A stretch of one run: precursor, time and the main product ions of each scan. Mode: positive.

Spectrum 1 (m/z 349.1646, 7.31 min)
ions <- data.frame(x = c(349.162, 215.107, 243.138, 229.123, 201.091, 229.086, 187.112, 211.112, 173.096, 257.118, 271.133, 289.144, 197.133, 225.126),
  y = c(1.000, 0.568, 0.542, 0.538, 0.490, 0.434, 0.432, 0.425, 0.419, 0.417, 0.415, 0.397, 0.381, 0.343))

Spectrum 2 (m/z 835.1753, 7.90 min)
ions <- data.frame(x = c(835.173, 557.109, 431.078, 427.086, 561.108, 687.138, 413.068, 301.053, 283.043, 691.131, 303.340, 109.065, 427.142, 295.137),
  y = c(1.000, 0.369, 0.269, 0.246, 0.228, 0.220, 0.145, 0.118, 0.107, 0.080, 0.080, 0.059, 0.049, 0.045))

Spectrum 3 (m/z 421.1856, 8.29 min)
ions <- data.frame(x = c(421.183, 74.097, 241.122, 329.138, 269.117, 133.101, 283.132, 109.065, 119.086, 145.102, 161.096, 213.090, 83.050, 93.071),
  y = c(1.000, 0.368, 0.273, 0.258, 0.257, 0.222, 0.202, 0.200, 0.194, 0.193, 0.190, 0.182, 0.181, 0.180))

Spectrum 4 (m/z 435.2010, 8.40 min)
ions <- data.frame(x = c(435.204, 74.097, 218.257, 159.082, 107.086, 283.134, 93.071, 255.139, 177.091, 269.154, 265.122, 279.139, 311.165, 161.097),
  y = c(1.000, 0.312, 0.233, 0.212, 0.205, 0.181, 0.177, 0.172, 0.163, 0.156, 0.154, 0.149, 0.147, 0.146))

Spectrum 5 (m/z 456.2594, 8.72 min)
ions <- data.frame(x = c(74.097, 57.071, 303.318, 173.096, 347.148, 287.127),
  y = c(1.000, 0.101, 0.031, 0.025, 0.024, 0.023))

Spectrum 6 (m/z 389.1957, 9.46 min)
ions <- data.frame(x = c(389.193, 107.086, 297.148, 119.085, 209.133, 93.070, 269.153, 95.086, 315.195, 311.162, 255.138, 329.174, 283.169, 121.101),
  y = c(1.000, 0.267, 0.266, 0.260, 0.244, 0.233, 0.224, 0.216, 0.216, 0.211, 0.210, 0.208, 0.204, 0.203))

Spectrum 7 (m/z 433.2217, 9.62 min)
ions <- data.frame(x = c(433.224, 74.097, 71.086, 107.086, 149.023, 109.065, 121.065, 69.071, 57.071, 95.086, 159.116, 147.080, 145.101, 161.096),
  y = c(1.000, 0.392, 0.242, 0.215, 0.211, 0.186, 0.183, 0.181, 0.177, 0.174, 0.165, 0.165, 0.161, 0.160))

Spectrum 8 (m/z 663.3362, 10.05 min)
ions <- data.frame(x = c(663.338, 543.384, 74.097, 75.100, 239.087, 142.939, 57.071, 69.070, 145.101, 120.974, 149.095, 165.091, 237.129, 315.117),
  y = c(1.000, 0.156, 0.131, 0.036, 0.030, 0.028, 0.026, 0.021, 0.021, 0.021, 0.020, 0.020, 0.019, 0.018))

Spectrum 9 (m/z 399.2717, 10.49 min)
ions <- data.frame(x = c(399.268, 95.086, 74.097, 81.071, 121.102, 107.086, 145.101, 317.051, 287.954, 100.097, 196.168),
  y = c(1.000, 0.054, 0.053, 0.040, 0.038, 0.036, 0.034, 0.034, 0.029, 0.027, 0.026))

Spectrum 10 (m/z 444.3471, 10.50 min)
ions <- data.frame(x = c(74.097, 444.341, 218.049, 329.210, 303.318, 57.071, 133.101, 339.967, 359.259, 64.092, 261.022, 102.992, 246.036),
  y = c(1.000, 0.750, 0.149, 0.106, 0.086, 0.081, 0.064, 0.055, 0.051, 0.048, 0.047, 0.046, 0.046))

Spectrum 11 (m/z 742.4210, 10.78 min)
ions <- data.frame(x = c(74.097, 669.330, 181.026, 613.267, 369.183, 57.071, 83.050, 313.120, 557.204, 189.031, 227.048, 389.076, 303.342, 283.111),
  y = c(1.000, 0.241, 0.179, 0.150, 0.145, 0.139, 0.120, 0.082, 0.071, 0.042, 0.034, 0.027, 0.024, 0.023))

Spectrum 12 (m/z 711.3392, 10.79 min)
ions <- data.frame(x = c(711.339, 74.097, 565.284, 551.264, 638.311, 637.300, 57.070, 121.102, 79.036, 75.100, 219.213, 496.837, 579.289, 623.287),
  y = c(1.000, 0.429, 0.115, 0.085, 0.084, 0.068, 0.065, 0.038, 0.037, 0.034, 0.031, 0.030, 0.029, 0.027))

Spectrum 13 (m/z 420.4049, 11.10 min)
ions <- data.frame(x = c(74.097, 217.228, 57.071, 303.318, 71.086, 149.024, 177.947, 414.152, 171.940),
  y = c(1.000, 0.318, 0.164, 0.109, 0.088, 0.077, 0.063, 0.051, 0.050))

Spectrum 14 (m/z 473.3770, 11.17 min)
ions <- data.frame(x = c(74.097, 218.872, 57.071, 117.904),
  y = c(1.000, 0.168, 0.091, 0.042))

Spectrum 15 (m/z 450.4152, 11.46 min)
ions <- data.frame(x = c(74.097, 218.212, 57.071, 303.332, 280.273, 226.773, 119.095, 91.058, 92.902),
  y = c(1.000, 0.124, 0.119, 0.048, 0.036, 0.034, 0.030, 0.028, 0.027))

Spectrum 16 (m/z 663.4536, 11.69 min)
ions <- data.frame(x = c(495.266, 439.204, 383.140, 327.078, 551.329, 57.071, 607.390, 74.097, 55.028, 251.046, 439.137, 495.182),
  y = c(1.000, 0.668, 0.468, 0.370, 0.358, 0.254, 0.065, 0.047, 0.037, 0.034, 0.031, 0.028))

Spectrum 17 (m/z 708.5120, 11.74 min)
ions <- data.frame(x = c(495.265, 439.203, 551.329, 383.141, 607.388, 327.079, 57.071, 74.097, 663.451, 327.735, 521.295, 52.892),
  y = c(1.000, 0.602, 0.597, 0.387, 0.386, 0.198, 0.195, 0.169, 0.078, 0.050, 0.042, 0.039))

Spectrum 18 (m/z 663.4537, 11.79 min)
ions <- data.frame(x = c(495.266, 439.203, 383.141, 551.329, 327.078, 57.071, 607.391, 55.028, 251.048),
  y = c(1.000, 0.582, 0.455, 0.414, 0.353, 0.199, 0.103, 0.036, 0.026))

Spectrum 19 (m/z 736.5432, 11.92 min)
ions <- data.frame(x = c(74.097, 57.071, 495.265, 439.204, 551.329, 383.141, 607.390, 303.332, 327.077, 324.832),
  y = c(1.000, 0.134, 0.112, 0.073, 0.053, 0.037, 0.037, 0.027, 0.027, 0.024))

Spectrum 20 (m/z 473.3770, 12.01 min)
ions <- data.frame(x = c(74.097, 75.100),
  y = c(1.000, 0.041))

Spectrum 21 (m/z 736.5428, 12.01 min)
ions <- data.frame(x = c(74.097, 57.071, 495.267, 439.207, 357.149, 383.134, 188.105, 154.937, 142.158, 70.887, 352.303, 264.793),
  y = c(1.000, 0.130, 0.111, 0.059, 0.037, 0.035, 0.031, 0.030, 0.029, 0.028, 0.027, 0.024))

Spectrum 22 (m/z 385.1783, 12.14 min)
ions <- data.frame(x = c(385.184, 74.097, 329.934, 55.931, 103.090),
  y = c(1.000, 0.206, 0.057, 0.056, 0.052))

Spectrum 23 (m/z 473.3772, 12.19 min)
ions <- data.frame(x = c(74.097, 303.323, 57.071, 101.042, 261.872, 104.851),
  y = c(1.000, 0.142, 0.080, 0.060, 0.056, 0.048))

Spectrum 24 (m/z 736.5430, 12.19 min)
ions <- data.frame(x = c(74.097, 357.148, 57.071, 495.267, 439.201, 303.341, 551.325, 303.309, 134.971, 235.118),
  y = c(1.000, 0.151, 0.120, 0.110, 0.091, 0.087, 0.073, 0.060, 0.050, 0.049))

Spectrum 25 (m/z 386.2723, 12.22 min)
ions <- data.frame(x = c(74.097, 57.070, 218.161, 79.923),
  y = c(1.000, 0.188, 0.180, 0.031))

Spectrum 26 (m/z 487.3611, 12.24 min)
ions <- data.frame(x = c(487.362, 74.097, 221.272, 422.211, 327.678, 121.917),
  y = c(1.000, 0.338, 0.104, 0.051, 0.041, 0.037))

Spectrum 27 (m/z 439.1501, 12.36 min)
ions <- data.frame(x = c(371.163, 412.191, 103.111, 107.062),
  y = c(1.000, 0.064, 0.031, 0.029))

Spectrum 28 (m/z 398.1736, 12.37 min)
ions <- data.frame(x = c(357.147, 74.097, 344.129, 303.317, 149.138, 61.004),
  y = c(1.000, 0.107, 0.059, 0.053, 0.051, 0.046))

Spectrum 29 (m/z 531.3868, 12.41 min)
ions <- data.frame(x = c(531.387, 218.041, 218.065, 303.314, 354.434, 218.858, 175.858, 58.001),
  y = c(1.000, 0.106, 0.103, 0.071, 0.064, 0.063, 0.060, 0.054))

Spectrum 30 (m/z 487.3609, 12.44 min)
ions <- data.frame(x = c(487.361, 74.097, 217.979, 93.862, 94.910, 234.008, 75.947, 50.896),
  y = c(1.000, 0.217, 0.173, 0.041, 0.039, 0.036, 0.036, 0.035))

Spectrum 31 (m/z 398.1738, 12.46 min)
ions <- data.frame(x = c(357.147, 218.303, 74.097, 121.261, 272.184, 92.579, 100.788, 62.875),
  y = c(1.000, 0.288, 0.194, 0.062, 0.062, 0.056, 0.055, 0.054))

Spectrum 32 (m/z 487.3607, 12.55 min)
ions <- data.frame(x = c(487.361, 217.802, 74.097, 303.335, 64.978, 217.820, 317.122, 242.152, 411.030),
  y = c(1.000, 0.218, 0.211, 0.067, 0.051, 0.049, 0.047, 0.044, 0.038))

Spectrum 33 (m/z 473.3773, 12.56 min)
ions <- data.frame(x = c(74.097, 218.034, 303.316, 57.070),
  y = c(1.000, 0.288, 0.093, 0.068))

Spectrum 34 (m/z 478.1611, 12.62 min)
ions <- data.frame(x = c(371.163, 217.235, 74.097, 371.113, 129.987, 303.345, 392.220, 288.896),
  y = c(1.000, 0.332, 0.127, 0.087, 0.072, 0.055, 0.054, 0.047))

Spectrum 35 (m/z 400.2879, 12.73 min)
ions <- data.frame(x = c(74.097, 57.071, 118.095, 138.095),
  y = c(1.000, 0.224, 0.054, 0.049))

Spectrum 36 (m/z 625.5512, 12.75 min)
ions <- data.frame(x = c(74.097, 90.055, 303.318, 57.071, 220.841, 564.753, 494.993),
  y = c(1.000, 0.116, 0.083, 0.070, 0.056, 0.050, 0.046))

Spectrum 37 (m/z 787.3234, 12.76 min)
ions <- data.frame(x = c(371.163, 719.336, 412.190, 303.329, 74.097, 494.666, 634.460, 647.617, 274.214, 127.057, 537.489, 65.937),
  y = c(1.000, 0.295, 0.046, 0.041, 0.039, 0.029, 0.026, 0.025, 0.023, 0.022, 0.022, 0.022))

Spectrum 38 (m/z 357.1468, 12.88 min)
ions <- data.frame(x = c(357.147, 217.859, 303.318, 217.885, 305.013, 199.092, 197.236, 66.960),
  y = c(1.000, 0.171, 0.074, 0.066, 0.048, 0.047, 0.047, 0.046))

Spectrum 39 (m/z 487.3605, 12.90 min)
ions <- data.frame(x = c(487.362, 217.088, 217.061, 74.097, 303.337, 114.855, 85.972, 64.978, 109.967),
  y = c(1.000, 0.139, 0.103, 0.088, 0.064, 0.036, 0.034, 0.034, 0.032))

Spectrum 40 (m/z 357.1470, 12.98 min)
ions <- data.frame(x = c(357.146, 217.887, 217.861, 303.337, 151.806, 112.117, 140.900, 72.925),
  y = c(1.000, 0.183, 0.137, 0.097, 0.059, 0.057, 0.050, 0.046))

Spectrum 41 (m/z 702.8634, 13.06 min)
ions <- data.frame(x = c(226.951, 90.977, 158.964, 220.038, 362.924, 406.463, 371.164, 420.975, 303.327, 181.046, 74.097),
  y = c(1.000, 0.751, 0.689, 0.178, 0.077, 0.063, 0.059, 0.058, 0.057, 0.052, 0.051))

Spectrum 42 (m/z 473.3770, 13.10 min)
ions <- data.frame(x = c(74.097, 57.071, 245.086),
  y = c(1.000, 0.066, 0.022))

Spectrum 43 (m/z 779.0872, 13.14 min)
ions <- data.frame(x = c(371.162, 439.150, 90.977, 507.136, 412.188, 217.155, 226.954, 602.104, 289.121, 314.254),
  y = c(1.000, 0.241, 0.106, 0.046, 0.042, 0.042, 0.039, 0.035, 0.034, 0.034))

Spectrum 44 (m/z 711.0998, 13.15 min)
ions <- data.frame(x = c(371.163, 439.150, 217.232, 90.977, 412.186, 303.318, 74.097, 245.967, 487.925, 226.952),
  y = c(1.000, 0.225, 0.117, 0.075, 0.042, 0.039, 0.023, 0.023, 0.021, 0.020))

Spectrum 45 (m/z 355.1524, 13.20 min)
ions <- data.frame(x = c(355.153, 142.939, 190.172, 266.143, 97.016),
  y = c(1.000, 0.864, 0.036, 0.034, 0.031))

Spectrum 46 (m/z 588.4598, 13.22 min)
ions <- data.frame(x = c(588.459, 216.869, 348.249, 303.326, 86.999, 87.007, 76.085, 62.903, 58.974),
  y = c(1.000, 0.241, 0.147, 0.119, 0.039, 0.038, 0.037, 0.035, 0.035))

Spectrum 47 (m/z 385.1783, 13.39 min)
ions <- data.frame(x = c(385.179, 303.329, 153.858, 182.009, 66.934),
  y = c(1.000, 0.076, 0.049, 0.047, 0.042))

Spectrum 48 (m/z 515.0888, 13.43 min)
ions <- data.frame(x = c(311.126, 142.938, 90.977, 379.114, 216.999, 217.026, 352.154, 303.332, 74.097, 99.096),
  y = c(1.000, 0.241, 0.123, 0.107, 0.061, 0.055, 0.045, 0.035, 0.025, 0.020))

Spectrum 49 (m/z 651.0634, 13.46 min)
ions <- data.frame(x = c(311.126, 379.114, 90.977, 142.939, 158.964, 74.097, 447.099, 226.952, 352.152, 417.184),
  y = c(1.000, 0.267, 0.208, 0.190, 0.076, 0.051, 0.048, 0.037, 0.025, 0.022))

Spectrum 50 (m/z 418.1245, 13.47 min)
ions <- data.frame(x = c(311.126, 142.939, 129.988, 62.982, 303.333, 352.153, 74.097, 348.991),
  y = c(1.000, 0.543, 0.245, 0.220, 0.074, 0.052, 0.046, 0.030))

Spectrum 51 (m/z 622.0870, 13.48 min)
ions <- data.frame(x = c(311.127, 129.988, 142.939, 62.982, 418.121, 90.977, 379.111, 303.337, 74.097, 591.822, 576.319, 109.982, 73.890),
  y = c(1.000, 0.392, 0.247, 0.117, 0.102, 0.098, 0.095, 0.077, 0.054, 0.044, 0.042, 0.040, 0.040))

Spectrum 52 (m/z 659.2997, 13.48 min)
ions <- data.frame(x = c(371.162, 311.126, 142.939, 303.333, 412.189, 659.299, 371.217, 654.045, 371.105, 579.471, 105.857, 474.310, 349.254, 164.920),
  y = c(1.000, 0.349, 0.127, 0.068, 0.055, 0.036, 0.032, 0.031, 0.025, 0.023, 0.022, 0.021, 0.021, 0.021))

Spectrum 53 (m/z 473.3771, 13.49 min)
ions <- data.frame(x = c(74.097, 184.889, 463.740, 209.994),
  y = c(1.000, 0.228, 0.124, 0.120))

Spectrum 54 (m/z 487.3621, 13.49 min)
ions <- data.frame(x = c(487.362, 312.128, 217.111, 74.097, 142.938, 311.126, 62.982, 303.345, 129.988, 93.078, 50.998),
  y = c(1.000, 0.317, 0.225, 0.127, 0.111, 0.091, 0.079, 0.055, 0.054, 0.037, 0.032))

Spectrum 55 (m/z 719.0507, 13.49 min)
ions <- data.frame(x = c(311.126, 379.114, 90.977, 371.162, 447.100, 142.939, 158.964, 74.097, 226.951, 352.153, 644.284, 352.948, 204.250),
  y = c(1.000, 0.335, 0.260, 0.183, 0.155, 0.149, 0.121, 0.084, 0.075, 0.038, 0.029, 0.028, 0.028))

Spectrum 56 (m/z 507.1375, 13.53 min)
ions <- data.frame(x = c(371.163, 217.348, 217.322, 303.323, 394.738, 54.268, 230.362, 54.523, 99.212, 69.380, 72.343, 51.657),
  y = c(1.000, 0.137, 0.103, 0.063, 0.049, 0.043, 0.042, 0.042, 0.040, 0.037, 0.037, 0.036))

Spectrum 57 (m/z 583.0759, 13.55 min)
ions <- data.frame(x = c(311.126, 90.977, 142.939, 379.114, 158.964, 352.154),
  y = c(1.000, 0.278, 0.214, 0.153, 0.082, 0.043))

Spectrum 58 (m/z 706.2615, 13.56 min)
ions <- data.frame(x = c(311.126, 142.939, 217.865, 599.258, 352.152, 311.086, 74.097, 347.774, 396.396, 113.886),
  y = c(1.000, 0.481, 0.129, 0.082, 0.052, 0.043, 0.040, 0.026, 0.026, 0.023))

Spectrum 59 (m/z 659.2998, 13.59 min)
ions <- data.frame(x = c(371.163, 311.126, 216.815, 142.938, 303.316, 216.841, 303.352, 72.908, 412.189, 229.157, 659.306, 50.929, 85.003),
  y = c(1.000, 0.292, 0.206, 0.186, 0.079, 0.061, 0.044, 0.043, 0.040, 0.040, 0.037, 0.036, 0.032))

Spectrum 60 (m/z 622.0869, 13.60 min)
ions <- data.frame(x = c(311.126, 129.988, 142.939, 90.977, 62.982, 158.965, 379.110, 197.976, 74.097, 352.152, 90.024, 58.018),
  y = c(1.000, 0.385, 0.188, 0.138, 0.102, 0.052, 0.052, 0.048, 0.046, 0.044, 0.041, 0.037))

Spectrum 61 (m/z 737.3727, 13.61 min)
ions <- data.frame(x = c(737.372, 617.423, 74.097, 81.928, 311.129, 573.392, 97.911, 447.522, 468.190, 252.056, 485.930),
  y = c(1.000, 0.223, 0.108, 0.046, 0.027, 0.026, 0.022, 0.021, 0.021, 0.019, 0.018))

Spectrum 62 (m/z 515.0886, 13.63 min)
ions <- data.frame(x = c(311.126, 142.938, 90.977, 352.152, 379.115, 311.085, 192.911, 225.029, 220.026, 68.886),
  y = c(1.000, 0.279, 0.159, 0.055, 0.053, 0.053, 0.033, 0.031, 0.030, 0.026))

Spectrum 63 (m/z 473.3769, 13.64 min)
ions <- data.frame(x = c(74.097, 303.320, 142.938, 132.988, 299.834, 131.135),
  y = c(1.000, 0.188, 0.181, 0.107, 0.099, 0.089))

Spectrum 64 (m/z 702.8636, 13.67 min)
ions <- data.frame(x = c(226.951, 90.977, 158.964, 74.097, 120.959, 53.048, 179.015, 313.936, 93.026, 187.911),
  y = c(1.000, 0.692, 0.568, 0.045, 0.031, 0.031, 0.029, 0.028, 0.028, 0.028))

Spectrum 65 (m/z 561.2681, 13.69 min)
ions <- data.frame(x = c(561.266, 441.317, 357.146, 481.315, 142.939, 386.185, 335.120, 226.984),
  y = c(1.000, 0.146, 0.048, 0.045, 0.045, 0.044, 0.041, 0.035))

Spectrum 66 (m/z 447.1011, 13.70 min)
ions <- data.frame(x = c(311.126, 142.939, 90.977, 311.166, 106.951, 259.862),
  y = c(1.000, 0.372, 0.100, 0.070, 0.037, 0.037))

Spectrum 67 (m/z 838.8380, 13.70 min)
ions <- data.frame(x = c(226.952, 158.964, 90.977, 362.925, 294.940, 74.097, 257.716, 819.758, 563.596, 273.889),
  y = c(1.000, 0.517, 0.437, 0.156, 0.069, 0.052, 0.044, 0.044, 0.043, 0.042))

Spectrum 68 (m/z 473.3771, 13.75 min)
ions <- data.frame(x = c(74.097, 217.050, 57.071, 76.032, 303.339, 161.042, 296.043, 110.092),
  y = c(1.000, 0.319, 0.079, 0.057, 0.056, 0.048, 0.045, 0.042))

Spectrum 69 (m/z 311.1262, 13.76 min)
ions <- data.frame(x = c(142.939, 311.126, 303.316, 303.350),
  y = c(1.000, 0.475, 0.025, 0.023))

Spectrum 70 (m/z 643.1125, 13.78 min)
ions <- data.frame(x = c(371.163, 90.977, 439.149, 74.097, 371.217, 412.191, 135.827, 320.185, 69.926),
  y = c(1.000, 0.139, 0.113, 0.061, 0.045, 0.042, 0.026, 0.026, 0.021))

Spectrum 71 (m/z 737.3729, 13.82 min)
ions <- data.frame(x = c(737.373, 617.423, 217.094, 74.097, 303.322, 217.068, 81.928, 70.910, 452.979, 345.661, 211.985),
  y = c(1.000, 0.242, 0.140, 0.120, 0.057, 0.051, 0.039, 0.030, 0.029, 0.027, 0.026))

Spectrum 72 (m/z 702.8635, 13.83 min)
ions <- data.frame(x = c(226.952, 90.977, 158.964, 355.154, 226.926, 362.926, 303.322, 487.308),
  y = c(1.000, 0.776, 0.673, 0.053, 0.050, 0.039, 0.037, 0.034))

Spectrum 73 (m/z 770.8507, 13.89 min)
ions <- data.frame(x = c(226.951, 90.977, 158.964, 371.162, 362.922, 221.962, 226.926, 74.097, 355.153, 768.934, 128.901, 55.081, 154.897),
  y = c(1.000, 0.582, 0.541, 0.105, 0.087, 0.058, 0.057, 0.051, 0.039, 0.039, 0.038, 0.036, 0.033))

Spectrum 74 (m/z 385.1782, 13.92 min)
ions <- data.frame(x = c(385.178, 344.132, 174.077, 73.029, 169.148),
  y = c(1.000, 0.107, 0.081, 0.063, 0.057))

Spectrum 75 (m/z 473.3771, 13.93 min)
ions <- data.frame(x = c(74.097, 220.935, 52.593, 56.384),
  y = c(1.000, 0.339, 0.133, 0.130))

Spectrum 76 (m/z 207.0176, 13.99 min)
ions <- data.frame(x = c(115.964, 133.975, 184.002, 156.991, 116.972, 165.991, 142.975),
  y = c(1.000, 0.326, 0.120, 0.090, 0.082, 0.030, 0.029))

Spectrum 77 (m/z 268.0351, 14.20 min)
ions <- data.frame(x = c(73.047, 91.058, 230.002, 268.036, 74.047, 253.984, 266.019, 229.002, 92.057, 228.022, 141.944, 71.006, 117.983),
  y = c(1.000, 0.949, 0.360, 0.334, 0.306, 0.294, 0.234, 0.226, 0.174, 0.130, 0.098, 0.097, 0.094))

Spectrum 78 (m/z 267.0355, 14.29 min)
ions <- data.frame(x = c(73.047, 91.058, 229.002, 252.983, 265.020, 267.035, 227.022, 225.043, 211.027, 251.005, 248.990, 247.012, 75.027, 192.982),
  y = c(1.000, 0.959, 0.399, 0.246, 0.240, 0.216, 0.113, 0.083, 0.079, 0.079, 0.064, 0.063, 0.045, 0.042))

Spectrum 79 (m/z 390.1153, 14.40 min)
ions <- data.frame(x = c(283.030, 285.046, 217.936, 301.042, 267.001, 217.911, 269.014, 303.334, 285.011, 155.002, 125.859, 304.350, 178.001, 283.064),
  y = c(1.000, 0.646, 0.121, 0.087, 0.056, 0.055, 0.054, 0.048, 0.044, 0.036, 0.034, 0.034, 0.029, 0.021))

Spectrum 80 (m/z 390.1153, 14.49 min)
ions <- data.frame(x = c(283.030, 285.046, 301.041, 303.319, 252.987, 267.001),
  y = c(1.000, 0.631, 0.087, 0.064, 0.051, 0.044))

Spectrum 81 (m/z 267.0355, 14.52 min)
ions <- data.frame(x = c(73.047, 91.058, 229.002, 252.983, 267.035, 265.020, 227.022, 251.004, 225.044, 248.990, 211.027, 247.013, 240.947, 75.026),
  y = c(1.000, 0.940, 0.363, 0.295, 0.237, 0.223, 0.107, 0.057, 0.056, 0.053, 0.049, 0.045, 0.041, 0.029))

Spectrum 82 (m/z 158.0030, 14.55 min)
ions <- data.frame(x = c(125.003, 106.992, 97.008, 78.998, 72.081, 116.071, 100.076, 113.060, 148.018, 74.061, 63.003, 57.034, 98.060),
  y = c(1.000, 0.371, 0.296, 0.186, 0.056, 0.049, 0.044, 0.044, 0.039, 0.037, 0.036, 0.023, 0.020))

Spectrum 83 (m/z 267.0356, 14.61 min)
ions <- data.frame(x = c(73.047, 91.058, 229.002, 252.983, 267.035, 265.020, 227.022, 251.004, 247.012, 225.042, 240.946, 197.911, 101.083, 183.970),
  y = c(1.000, 0.910, 0.287, 0.267, 0.247, 0.211, 0.110, 0.078, 0.070, 0.067, 0.038, 0.034, 0.034, 0.032))

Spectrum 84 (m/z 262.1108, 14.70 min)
ions <- data.frame(x = c(239.095, 91.058, 73.047, 221.084, 114.073, 87.010, 55.067),
  y = c(1.000, 0.492, 0.438, 0.094, 0.045, 0.041, 0.036))

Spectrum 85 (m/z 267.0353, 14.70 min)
ions <- data.frame(x = c(73.047, 91.058, 229.002, 252.983, 265.020, 267.035, 227.022, 251.004, 247.013, 211.028, 225.043, 248.990, 240.948, 114.075),
  y = c(1.000, 0.976, 0.442, 0.292, 0.253, 0.207, 0.121, 0.085, 0.082, 0.071, 0.061, 0.045, 0.042, 0.024))

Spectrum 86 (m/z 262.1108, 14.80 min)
ions <- data.frame(x = c(239.095, 91.058, 73.047, 221.085, 137.084),
  y = c(1.000, 0.469, 0.422, 0.102, 0.032))

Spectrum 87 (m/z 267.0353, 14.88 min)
ions <- data.frame(x = c(73.047, 91.058, 229.001, 252.983, 265.019, 267.035, 227.022, 251.005, 211.027, 247.014, 225.043, 248.989, 240.946, 114.074),
  y = c(1.000, 0.904, 0.350, 0.282, 0.217, 0.187, 0.096, 0.074, 0.070, 0.065, 0.060, 0.037, 0.027, 0.025))

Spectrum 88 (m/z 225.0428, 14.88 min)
ions <- data.frame(x = c(225.043, 73.047, 209.011, 75.044, 123.080, 107.086, 99.982, 209.031),
  y = c(1.000, 0.040, 0.028, 0.025, 0.023, 0.022, 0.020, 0.020))

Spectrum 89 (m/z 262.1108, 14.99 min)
ions <- data.frame(x = c(239.095, 91.058, 73.047, 221.085, 239.116, 156.123),
  y = c(1.000, 0.558, 0.445, 0.084, 0.031, 0.031))

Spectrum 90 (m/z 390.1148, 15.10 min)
ions <- data.frame(x = c(283.030, 285.046, 219.804, 301.042, 266.999, 269.015, 283.066, 267.035, 73.047, 217.959, 204.197),
  y = c(1.000, 0.657, 0.102, 0.088, 0.084, 0.078, 0.065, 0.042, 0.034, 0.032, 0.031))

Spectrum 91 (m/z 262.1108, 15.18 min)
ions <- data.frame(x = c(239.095, 91.058, 73.047, 221.084, 73.043, 239.067, 242.837, 186.127, 214.179, 173.949, 72.974),
  y = c(1.000, 0.504, 0.377, 0.078, 0.050, 0.040, 0.031, 0.031, 0.031, 0.029, 0.027))

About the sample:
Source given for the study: environmental samples
Instrument: Q Exactive HF
Preparation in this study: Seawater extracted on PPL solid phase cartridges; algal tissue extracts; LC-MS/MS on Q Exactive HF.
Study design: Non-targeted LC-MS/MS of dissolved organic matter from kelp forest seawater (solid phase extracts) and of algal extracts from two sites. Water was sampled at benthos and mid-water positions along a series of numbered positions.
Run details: setting: kelp forest site 1; water position: Benthos; material: seawater dissolved organic matter; extract: PPL solid phase extraction
Dataset: Non-targeted Metabolomics from Kelp Forest Dissolved Organic Matter
